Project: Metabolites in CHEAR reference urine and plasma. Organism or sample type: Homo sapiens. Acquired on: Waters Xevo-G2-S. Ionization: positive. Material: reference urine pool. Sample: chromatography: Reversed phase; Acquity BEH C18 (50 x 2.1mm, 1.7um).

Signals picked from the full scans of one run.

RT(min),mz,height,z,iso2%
3.49,399.032,6.0e2,-,-
3.51,182.984,1.5e3,-,-
3.51,264.208,8.9e2,-,-
3.51,372.067,8.4e2,-,-
3.51,141.959,6.3e2,-,-
3.51,98.986,5.5e2,-,-
3.52,186.955,8.4e2,-,-
3.52,143.065,7.6e2,-,-
3.52,276.043,6.8e2,-,-
3.52,337.108,5.0e2,-,-
3.52,130.072,3.4e2,-,-
3.52,229.156,3.3e2,-,-
3.54,504.337,1.2e3,-,-
3.54,239.058,7.0e2,-,-
3.54,236.935,3.9e2,-,-
3.56,327.977,5.9e2,-,-
3.56,171.108,5.5e2,-,-
3.56,140.071,3.7e2,-,-
3.58,676.179,9.8e2,-,-
3.58,115.056,8.8e2,-,-
3.58,698.152,5.0e2,-,-
3.58,413.102,3.6e2,-,-
3.59,849.245,7.5e2,-,-
3.59,168.078,7.4e2,-,-
3.59,203.572,7.3e2,-,-
3.59,271.613,7.2e2,-,-
3.59,157.086,6.0e2,-,-
3.59,676.152,5.7e2,-,-
3.59,128.065,5.0e2,-,-
3.59,141.954,4.4e2,-,-
3.59,760.116,4.1e2,-,-
3.61,406.153,1.2e3,-,-
3.61,806.297,1.1e3,-,-
3.61,195.062,9.4e2,-,-
3.61,490.278,8.6e2,-,-
3.61,156.084,7.6e2,-,-
3.61,128.062,5.8e2,-,-
3.61,441.100,5.6e2,-,-
3.63,171.103,8.3e2,-,-
3.63,543.213,5.0e2,-,-
3.63,168.085,4.3e2,-,-
3.63,585.038,3.3e2,-,-
3.64,158.970,7.3e2,-,-
3.64,312.014,5.6e2,-,-
3.64,242.931,3.7e2,-,-
3.66,275.051,1.4e3,-,-
3.66,542.217,9.6e2,-,-
3.66,229.136,7.1e2,-,-
3.66,413.141,5.8e2,-,-
3.66,241.561,4.1e2,-,-
3.66,692.125,4.1e2,-,-
3.66,850.235,3.1e2,-,-
3.68,357.135,1.1e3,-,-
3.68,337.100,5.3e2,-,-
3.69,102.031,9.8e2,-,-
3.69,552.213,7.2e2,-,-
3.69,154.060,6.3e2,-,-
3.69,156.042,5.4e2,-,-
3.69,154.070,4.7e2,-,-
3.71,312.004,1.1e3,-,-
3.71,275.046,9.6e2,-,-
3.71,372.064,9.5e2,-,-
3.71,367.120,8.7e2,-,-
3.71,168.082,6.2e2,-,-
3.71,161.088,4.4e2,-,-
3.73,542.209,1.5e3,-,-
3.73,144.100,4.0e2,-,-
3.73,251.092,3.0e2,-,-
3.75,81.520,9.4e2,-,-
3.75,222.025,5.7e2,-,-
3.75,184.986,3.7e2,-,-
3.77,223.020,8.4e2,-,-
3.78,312.008,1.3e3,-,-
3.78,454.132,4.7e2,-,-
3.78,255.940,4.4e2,-,-
3.78,454.112,3.6e2,-,-
3.80,239.063,8.8e2,-,-
3.80,141.958,6.7e2,-,-
3.80,110.020,5.1e2,-,-
3.82,143.061,1.3e3,-,-
3.82,501.119,1.2e3,-,-
3.82,280.092,9.8e2,-,-
3.82,501.147,9.2e2,-,-
3.82,111.019,6.9e2,-,-
3.82,501.086,5.7e2,-,-
3.82,170.074,5.2e2,-,-
3.82,399.031,4.9e2,-,-
3.82,175.029,4.0e2,-,-
3.82,236.936,3.4e2,-,-
3.82,523.136,3.0e2,-,-
3.83,327.983,5.6e2,-,-
3.83,161.096,4.2e2,-,-
3.83,499.143,2.9e2,-,-
3.85,502.116,7.3e2,-,-
3.85,425.125,5.8e2,-,-
3.85,144.103,4.6e2,-,-
3.85,372.054,4.0e2,-,-
3.85,292.009,3.4e2,-,-
3.87,146.063,8.7e2,-,-
3.87,337.098,6.7e2,-,-
